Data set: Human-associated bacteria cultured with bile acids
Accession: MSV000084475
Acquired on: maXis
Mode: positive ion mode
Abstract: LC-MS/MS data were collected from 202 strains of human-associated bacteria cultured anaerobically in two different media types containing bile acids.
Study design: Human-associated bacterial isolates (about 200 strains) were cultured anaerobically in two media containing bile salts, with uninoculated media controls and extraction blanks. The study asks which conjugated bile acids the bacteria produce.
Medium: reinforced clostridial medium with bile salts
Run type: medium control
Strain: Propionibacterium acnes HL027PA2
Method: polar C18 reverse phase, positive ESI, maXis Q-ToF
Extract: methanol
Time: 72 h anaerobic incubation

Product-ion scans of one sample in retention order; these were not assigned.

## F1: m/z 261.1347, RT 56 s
main peaks, over 15%: 86.0768 | other peaks, up to 15%: 81.0126, 84.0245, 84.0605, 85.0080, 87.0799, 99.0727, 100.0009, 102.0358, 104.0349, 110.0535, 111.0600, 112.0702, 120.0621, 129.0853, 130.0340, 130.0703, 136.0617, 139.0696, 147.0970, 148.0444, 150.0800, 175.1050, 195.1012, 196.0996, 243.1046, 244.1538

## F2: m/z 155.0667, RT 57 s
main peaks, over 15%: 82.0455, 127.0705, 155.0666 | other peaks, up to 15%: 78.9765, 80.0304, 81.0133, 83.0287, 83.0500, 84.0627, 85.0195, 86.0138, 97.0558, 98.0402, 98.9658, 99.0466, 99.0736, 100.0766, 101.0619, 107.0189, 108.0248, 108.0508, 110.0161, 110.0413, 111.0114, 111.0732, 112.0618, 113.0158, 121.9725, 125.0604, 126.0076, 128.0714, 136.0155, 137.0166, 138.0377, 153.0501, 153.1262

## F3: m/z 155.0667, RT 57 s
main peaks, over 15%: 82.0447, 127.0700, 155.0668 | other peaks, up to 15%: 80.0317, 81.0236, 83.0527, 84.0609, 85.0201, 85.0653, 89.9983, 92.0346, 93.0256, 97.0570, 98.0412, 99.0432, 99.0733, 100.0581, 103.0350, 108.0268, 110.0434, 111.0205, 114.0271, 115.0295, 125.0550, 127.9835, 128.0730, 134.0434, 134.1646, 136.0170, 137.0187, 138.0392, 139.0636, 150.0417, 151.1909, 153.0508, 153.1209

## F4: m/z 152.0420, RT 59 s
main peaks, over 15%: 82.0447, 110.0177, 127.0688, 135.0140, 152.0405 | other peaks, up to 15%: 77.0175, 79.0044, 80.0049, 80.0280, 81.0343, 83.0530, 85.0187, 92.9897, 93.0376, 98.0412, 99.0731, 107.0148, 108.0629, 110.0420, 110.0727, 111.0220, 113.0492, 119.0311, 125.0268, 125.0887, 128.0280, 135.0584, 135.0788, 136.0142, 136.0836, 148.0593, 150.0763

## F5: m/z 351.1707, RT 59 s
main peaks, over 15%: 84.0610, 86.0769, 164.0931, 202.0592, 212.1174, 230.1280, 267.1256, 297.1355, 315.1459 | other peaks, up to 15%: 84.0239, 96.0258, 97.0094, 98.0408, 98.0770, 104.0347, 110.0395, 110.0548, 127.0675, 128.0921, 129.0861, 136.0611, 138.0406, 139.0736, 144.0515, 154.0353, 156.0603, 165.0988, 168.0882, 185.1160, 189.1125, 194.1026, 196.1201, 231.1337, 268.1300, 316.1536, 333.1597

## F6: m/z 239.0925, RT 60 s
main peaks, over 15%: 119.0324, 123.0275, 136.0596, 165.0405 | other peaks, up to 15%: 83.0415, 84.0241, 84.0610, 84.9393, 85.0636, 91.0352, 95.0311, 101.0913, 102.9528, 105.0552, 110.0549, 112.0698, 113.0547, 115.0700, 120.0334, 120.0678, 124.0286, 124.0927, 129.0855, 137.0627, 138.0714, 147.0293, 155.0663, 157.0936, 166.0415, 169.1188, 182.0679, 193.0150, 211.0287, 211.1406, 228.1713, 229.0407

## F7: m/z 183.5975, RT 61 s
main peaks, over 15%: 86.0765, 110.0534 | other peaks, up to 15%: 82.0306, 83.0404, 84.0629, 91.0351, 93.0257, 95.0309, 97.9500, 111.0579, 116.0529, 119.0315, 120.0336, 123.0276, 136.0578, 138.0478, 156.0611, 162.0873, 165.0389, 166.0471, 178.1208

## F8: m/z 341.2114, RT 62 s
main peaks, over 15%: 84.0604, 86.0765, 110.0539, 126.0442, 129.0856, 130.0724, 136.0593, 147.0956, 155.0678, 181.0963, 244.1567 | other peaks, up to 15%: 98.0442, 102.0373, 112.0715, 115.0672, 127.0744, 130.0331, 138.0811, 141.0854, 147.0567, 152.0403, 156.0554, 166.0490, 175.1052, 176.0900, 187.0927, 188.0600, 195.0596, 196.0952, 209.0834, 213.1096, 225.0878, 226.1420, 227.0945, 234.1327, 251.1371

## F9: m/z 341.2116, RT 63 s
main peaks, over 15%: 84.0243, 84.0611, 86.0771, 110.0537, 112.0701, 128.0563, 129.0868, 130.0696, 147.0978, 226.1420, 244.1544, 341.2112 | other peaks, up to 15%: 109.0557, 111.0578, 126.0446, 127.0694, 130.0321, 136.0611, 138.0484, 139.0457, 152.0447, 153.0473, 155.0647, 169.1185, 173.0780, 175.1046, 179.1078, 227.1013, 231.1116, 235.1409, 240.1192, 241.1206, 244.1205, 251.1442, 283.1554, 322.1717

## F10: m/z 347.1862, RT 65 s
main peaks, over 15%: 86.0770, 87.0363, 130.0325, 148.0452, 175.0575, 183.0999, 200.0417, 216.0855, 217.0709, 234.0972 | other peaks, up to 15%: 84.0251, 84.0605, 87.0797, 101.0527, 102.0367, 112.0696, 120.0484, 129.0845, 136.0239, 138.0737, 141.0854, 152.0441, 154.0347, 155.1030, 157.0449, 164.0926, 171.0628, 171.1349, 173.1156, 182.0327, 199.0602, 200.1265, 211.0957, 228.1273, 230.1272, 267.1260

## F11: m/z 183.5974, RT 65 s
main peaks, over 15%: 86.0767, 110.0535 | other peaks, up to 15%: 81.0256, 82.0315, 83.0403, 93.0256, 97.9511, 111.0562, 116.0533, 156.0624, 166.0450, 178.1221

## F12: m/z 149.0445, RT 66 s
main peaks, over 15%: 77.0182, 79.0340, 91.0355, 103.0356 | other peaks, up to 15%: 78.0236, 84.0257, 84.0600, 84.9373, 93.0507, 94.0469, 95.0309, 100.9120, 102.0303, 104.0395, 105.0254, 106.0313, 107.0309, 109.0575, 120.0630, 121.0460, 122.0029, 130.0110, 130.0477, 131.0315, 133.0449, 135.0128, 146.0438

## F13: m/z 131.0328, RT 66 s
main peaks, over 15%: 77.0179, 103.0359 | other peaks, up to 15%: 78.0204, 81.0127, 82.0165, 84.0565, 90.8849, 91.0337, 95.0322, 102.0245, 104.0384, 105.0268, 111.9708, 113.9401

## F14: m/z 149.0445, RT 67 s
main peaks, over 15%: 77.0187, 79.0334, 91.0352, 95.0310, 103.0356 | other peaks, up to 15%: 76.9516, 77.0393, 81.0141, 85.0632, 92.0380, 93.0503, 94.9632, 95.0559, 102.0290, 104.0406, 105.0260, 105.0531, 106.0345, 106.0449, 107.0310, 120.0263, 120.0674, 121.0484, 129.0291, 131.0287, 134.9664, 149.0457

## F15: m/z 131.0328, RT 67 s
main peaks, over 15%: 77.0177, 103.0358, 104.0383 | other peaks, up to 15%: 81.0112, 84.0245, 84.0614, 84.9378, 86.0760, 95.0319, 102.0284, 103.9897, 105.0253, 120.0623

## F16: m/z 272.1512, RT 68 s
main peaks, over 15%: 84.0248, 84.0611, 127.0702, 129.0862, 155.0672, 215.1270 | other peaks, up to 15%: 85.0062, 86.0760, 88.0189, 91.0344, 96.0265, 103.0382, 110.0531, 111.0548, 112.0232, 112.0678, 116.0540, 119.0299, 120.0619, 128.0716, 136.0620, 143.0666, 143.1258, 151.0596, 154.0677, 157.0505, 157.0965, 167.0649, 171.0530, 175.1050, 197.1143, 211.0990, 225.0897, 226.1558, 231.1118, 264.0963

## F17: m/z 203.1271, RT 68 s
main peaks, over 15%: 84.0603, 86.0770, 87.0825 | other peaks, up to 15%: 83.0417, 86.0418, 87.0677, 96.0607, 97.9496, 98.9577, 100.0001, 101.0876, 103.0365, 105.0507, 110.0516, 112.0684, 114.0819, 119.0296, 120.0625, 123.0395, 126.0690, 131.1027, 132.0661, 132.0882, 133.0889, 139.0688, 145.0014, 148.0156, 149.0816, 150.0413, 156.0644, 165.0421, 170.0844, 175.1057, 183.1120, 189.0534, 200.1030

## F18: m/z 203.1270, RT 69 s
main peaks, over 15%: 86.0774, 132.0853 | other peaks, up to 15%: 84.0239, 84.0594, 87.0837, 94.0453, 95.0442, 96.0630, 98.0401, 103.0352, 108.0500, 110.0057, 110.0535, 110.9576, 114.0406, 117.0259, 120.0627, 124.9371, 126.0367, 128.9867, 129.0524, 129.0886, 130.0807, 131.0872, 134.0428, 138.9918, 139.0698, 154.9809, 156.0600, 157.1205, 158.9879, 159.0874, 176.0543, 177.0076, 192.0421, 196.0691

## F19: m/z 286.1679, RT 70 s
main peaks, over 15%: 84.0614, 86.0773, 110.0529, 116.0535, 120.0638, 129.0867, 187.0964 | other peaks, up to 15%: 86.0396, 96.0521, 112.0342, 112.0695, 114.0511, 115.0686, 138.0350, 140.0663, 141.0540, 141.0869, 143.1026, 151.0695, 152.0418, 153.0840, 163.0711, 169.0813, 171.1348, 172.0483, 183.1349, 189.1078, 210.1049, 211.1062, 215.1268, 228.0991, 229.0864, 234.1187, 235.0757, 268.1720, 286.1653

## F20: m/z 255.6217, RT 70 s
main peaks, over 15%: 84.0612, 86.0759, 110.0537, 111.0564, 129.0854, 136.0605, 166.0466, 167.1040, 178.0833, 194.1153, 195.1012, 196.1017, 197.1143, 234.1135 | other peaks, up to 15%: 84.0248, 85.0070, 116.0557, 120.0650, 122.0523, 125.0537, 127.0689, 128.0907, 143.0429, 156.0611, 164.0935, 169.1203, 181.1203, 206.0782, 211.0781, 212.1172, 223.1412, 230.1272, 235.1118, 239.1380, 251.1386, 253.1154

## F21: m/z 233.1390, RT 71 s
main peaks, over 15%: 84.0239, 84.0629, 86.0770, 110.0536, 118.9035, 120.0664, 129.0879, 132.0871, 142.1038, 159.0749, 186.0807, 187.1304 | other peaks, up to 15%: 93.0256, 96.0602, 100.0590, 112.0101, 114.0401, 116.0570, 122.0533, 126.0788, 130.0675, 132.9380, 136.0663, 143.0824, 156.0646, 169.0811, 170.0462, 183.0331, 183.0968, 188.1382, 189.0777, 195.1077, 209.1134, 210.0687, 214.1211, 231.1096

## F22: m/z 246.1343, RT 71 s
main peaks, over 15%: 84.0608, 85.0203, 86.0769, 87.0357, 98.0050, 110.0062, 113.0892, 124.0231, 141.0867, 166.0714 | other peaks, up to 15%: 81.0521, 84.0243, 93.0246, 96.0623, 102.0366, 103.0351, 110.0561, 111.0090, 112.0213, 115.0586, 120.0625, 127.0652, 129.0846, 130.0722, 132.0871, 138.0741, 142.0892, 144.1028, 155.1019, 156.0614, 169.0801, 183.0972, 187.0951, 200.1339, 212.0815, 223.1447

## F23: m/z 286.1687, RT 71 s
main peaks, over 15%: 84.0607, 86.0752, 116.0532, 129.0868, 183.1333 | other peaks, up to 15%: 84.0277, 93.0248, 99.0374, 110.0516, 112.0581, 117.0574, 120.0624, 125.0529, 126.0391, 127.0723, 130.0724, 136.0611, 139.0436, 143.1006, 152.0419, 152.0673, 153.0901, 163.0741, 167.0831, 169.0835, 171.1016, 175.1030, 181.0825, 185.1524, 187.0946, 188.0996, 201.0954, 214.1182, 229.0886, 233.9834, 271.1684

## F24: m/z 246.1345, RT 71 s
main peaks, over 15%: 84.0606, 86.0767, 87.0360, 110.0063, 113.0897, 124.0222, 141.0872, 166.0721 | other peaks, up to 15%: 79.9923, 84.0252, 85.0198, 87.0774, 95.0422, 97.0111, 98.0061, 103.0363, 108.0627, 110.0531, 110.0782, 112.0231, 114.0949, 115.0371, 120.0640, 125.0510, 129.0873, 136.0585, 142.0868, 143.1045, 147.1080, 150.0461, 155.1014, 156.1079, 167.0730, 175.1004, 187.0945, 212.0784

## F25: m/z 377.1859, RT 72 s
main peaks, over 15%: 116.0535, 120.0632, 150.0759, 198.0993, 216.1117, 293.1409, 295.1559, 341.1627 | other peaks, up to 15%: 84.0250, 84.0596, 85.0165, 86.0765, 102.0366, 114.0737, 121.0692, 129.0856, 136.0587, 152.0933, 155.0699, 166.0727, 167.0717, 180.0884, 182.1060, 184.0826, 196.0834, 213.0767, 215.1280, 217.1158, 218.1184, 234.1222, 242.0905, 249.1480, 294.1407, 323.1528, 343.1762, 359.1746

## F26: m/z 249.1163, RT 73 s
main peaks, over 15%: 84.0240, 84.0605, 85.0190, 86.0765, 87.0815, 88.0201, 104.0363, 110.0062, 110.0530, 120.0616, 133.0169, 141.0911 | other peaks, up to 15%: 81.0239, 95.0444, 96.0268, 98.0048, 102.0338, 106.0304, 107.0325, 110.0789, 113.0878, 116.0536, 124.0246, 130.0508, 130.0665, 132.0846, 136.0578, 142.0889, 148.0271, 150.0418, 156.0854, 157.0957, 166.0695, 167.0807, 181.0841, 213.0827

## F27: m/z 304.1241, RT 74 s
main peaks, over 15%: 84.0241, 84.0601, 86.0768, 110.0543, 127.0701, 129.0852, 136.0473, 187.1295, 215.0746, 227.1060 | other peaks, up to 15%: 97.0090, 100.0029, 102.0368, 104.0332, 112.0209, 115.0327, 120.0479, 127.1053, 130.0310, 141.0851, 142.0856, 142.1074, 152.0417, 155.0667, 155.1046, 157.1209, 158.0802, 167.0784, 167.1036, 169.1169, 175.1026, 183.1020, 201.1096, 226.1170, 247.1004, 297.0282

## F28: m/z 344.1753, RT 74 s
main peaks, over 15%: 84.0609, 102.0365, 110.0526, 116.0528, 129.0849, 201.1103, 227.0921 | other peaks, up to 15%: 82.0447, 84.0252, 86.0769, 115.0679, 117.0542, 120.0631, 127.0695, 130.0350, 134.0494, 136.0592, 143.0685, 152.0399, 155.0699, 156.0590, 173.0797, 173.1151, 181.0852, 183.0993, 202.1148, 209.0780, 211.0935, 212.1156, 217.0736, 229.1068, 229.1421, 230.1133, 268.1301, 270.1461, 324.1361

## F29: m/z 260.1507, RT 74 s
main peaks, over 15%: 84.0242, 84.0608, 86.0768, 143.1031 | other peaks, up to 15%: 75.0338, 82.0422, 87.0806, 90.0350, 91.0377, 102.0365, 110.0540, 112.0691, 115.0685, 120.0628, 129.0497, 129.0867, 130.0477, 130.0679, 132.0854, 138.0405, 141.0317, 144.1065, 147.0941, 148.0490, 167.1111, 171.0077, 171.0482, 174.0700, 181.0808, 195.0756, 197.1184, 201.0434, 212.1225, 226.1052, 227.1398, 247.1073

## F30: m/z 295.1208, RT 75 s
main peaks, over 15%: 84.0602, 120.0642 | other peaks, up to 15%: 84.0263, 84.9401, 86.0421, 86.0767, 95.0387, 101.0542, 103.0365, 104.0399, 110.0519, 112.0696, 114.0481, 116.0543, 121.0674, 129.0867, 130.0335, 130.0463, 136.0608, 143.0671, 146.0109, 148.0445, 158.0785, 164.0220, 171.0616, 175.1031, 195.0700, 208.0442, 211.1050, 212.1192, 230.1277, 258.1213, 261.0677, 271.0526, 276.1327, 289.0657

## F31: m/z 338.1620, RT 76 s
main peaks, over 15%: 84.0252, 86.0764, 102.0369, 112.0695, 130.0336, 148.0449, 227.0926, 241.0706, 241.1184, 258.1475, 269.1145, 286.1416 | other peaks, up to 15%: 84.0613, 110.0496, 120.0651, 129.0860, 136.0595, 138.0443, 140.0654, 156.0607, 157.0931, 164.0641, 169.0835, 177.0885, 183.1362, 207.1008, 213.0783, 226.1051, 233.0760, 242.1209, 245.0672, 259.0835, 279.1672, 285.1577, 287.1453, 289.0641

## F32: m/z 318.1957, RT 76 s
main peaks, over 15%: 86.0765, 143.1034, 173.1157, 185.1531 | other peaks, up to 15%: 84.0253, 84.0615, 86.0387, 87.0354, 87.0779, 106.0333, 110.0545, 113.0529, 116.0539, 124.0241, 128.0916, 129.0862, 130.0314, 141.0507, 145.0469, 147.0648, 148.0448, 152.0184, 167.0798, 169.0834, 171.0999, 174.1204, 187.0618, 197.1157, 201.1136, 205.0700, 213.1533, 215.1289, 219.1202, 233.1349, 237.1124, 311.1964

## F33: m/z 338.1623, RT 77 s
main peaks, over 15%: 84.0243, 86.0771, 102.0365, 112.0682, 130.0335, 148.0455, 241.0734, 241.1179, 258.1457, 269.1145, 286.1420 | other peaks, up to 15%: 85.0286, 110.0549, 120.0626, 121.0614, 124.0694, 129.0859, 136.0589, 140.0644, 147.0985, 157.0934, 158.0966, 159.0617, 169.0846, 181.0846, 195.0634, 199.0953, 213.0761, 226.1066, 227.0930, 235.1047, 240.1139, 244.1537, 268.1321, 285.1527, 287.1491

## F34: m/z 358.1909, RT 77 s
main peaks, over 15%: 84.0602, 86.0407, 86.0771, 102.0376, 110.0523, 129.0855, 132.0855, 143.1018, 183.1349, 189.0738, 189.1119, 261.1376 | other peaks, up to 15%: 84.0249, 112.0696, 116.0545, 120.0479, 130.0332, 138.0486, 141.0862, 148.0438, 159.0771, 164.0693, 167.0662, 168.0511, 169.0836, 171.0991, 181.0829, 184.1391, 190.1124, 209.0914, 211.1351, 224.1047, 227.0996, 228.1090, 231.0895, 240.1251

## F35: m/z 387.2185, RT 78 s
main peaks, over 15%: 86.0769, 129.0860, 173.1152, 187.0951, 215.1290 | other peaks, up to 15%: 84.0238, 84.0609, 88.0203, 101.0529, 102.0371, 110.0554, 110.0781, 128.0920, 130.0330, 136.0635, 139.0761, 141.0483, 141.0887, 143.0666, 143.1006, 148.0438, 152.0499, 158.0788, 169.1192, 174.1135, 176.1034, 188.0972, 189.0979, 197.1161, 202.0974, 215.1012, 221.0896, 254.0855, 259.0827, 282.1026, 317.1804

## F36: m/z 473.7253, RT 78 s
main peaks, over 15%: 84.0250, 84.0610, 86.0410, 86.0769, 110.0523, 129.0874, 143.1031, 156.0634, 157.1178, 171.0603, 177.0796, 183.1365, 185.1156, 186.1106, 201.1063, 203.0916, 226.0700, 240.1203, 241.1244, 244.1177, 245.0703, 245.1235, 262.0954, 264.0946, 273.1157, 319.1394, 333.1385, 337.1564, 355.1504, 379.6630, 388.6695, 414.1910, 415.1954, 459.2160, 469.2020, 471.2545

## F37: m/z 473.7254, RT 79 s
main peaks, over 15%: 84.0608, 86.0767, 101.0534, 110.0534, 115.0690, 129.0857, 130.0348, 132.0854, 136.0460, 143.1027, 147.0998, 157.1189, 159.0615, 169.1184, 171.0966, 177.0709, 183.1342, 185.1150, 185.1503, 186.1091, 188.0945, 214.1124, 226.1060, 227.0920, 228.1248, 231.0861, 242.1415, 244.0867, 244.1606, 245.0635, 247.0971, 262.0948, 338.1572, 388.6733, 389.1746, 414.1996

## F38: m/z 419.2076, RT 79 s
main peaks, over 15%: 84.0246, 84.0609, 86.0764, 102.0387, 110.0515, 126.0751, 129.0845, 130.0333, 143.1049, 147.0964, 148.0445, 169.0796, 175.1027, 187.0613, 187.0944, 188.1011, 189.1094, 195.1366, 197.0872, 203.0866, 209.0917, 215.0904, 215.1270, 223.0959, 230.1256, 241.1414, 265.1177, 277.1022, 384.1978 | other peaks, up to 15%: 82.0443, 144.0474, 186.1142, 195.0669, 226.0787, 240.1615, 247.1063

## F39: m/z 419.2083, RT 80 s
main peaks, over 15%: 81.0122, 84.0241, 84.0605, 86.0763, 102.0371, 110.0531, 127.0705, 129.0867, 130.0342, 143.0632, 143.1043, 148.0451, 155.1036, 156.0601, 187.0948, 188.0974, 215.0895, 225.0772, 241.1462, 384.1866 | other peaks, up to 15%: 112.0692, 141.0858, 149.0535, 173.1159, 176.1087, 182.0896, 197.0849, 199.0892, 219.0836, 221.1151, 241.0693, 319.1318, 321.1761, 338.1995, 364.1658, 376.1534

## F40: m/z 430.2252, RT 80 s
main peaks, over 15%: 84.0606, 86.0403, 86.0770, 101.0519, 110.0534, 129.0866, 130.0335, 132.0851, 143.0670, 143.1021, 147.0616, 148.0463, 152.0664, 171.0630, 187.0938, 201.1129, 222.1104, 229.1509, 236.0931, 256.1565, 284.1537 | other peaks, up to 15%: 84.0216, 102.0371, 127.0334, 130.0889, 181.0841, 183.0987, 189.0782, 225.1038, 229.1064, 231.0850, 244.1194, 255.1215, 260.1517, 261.1301, 311.1627
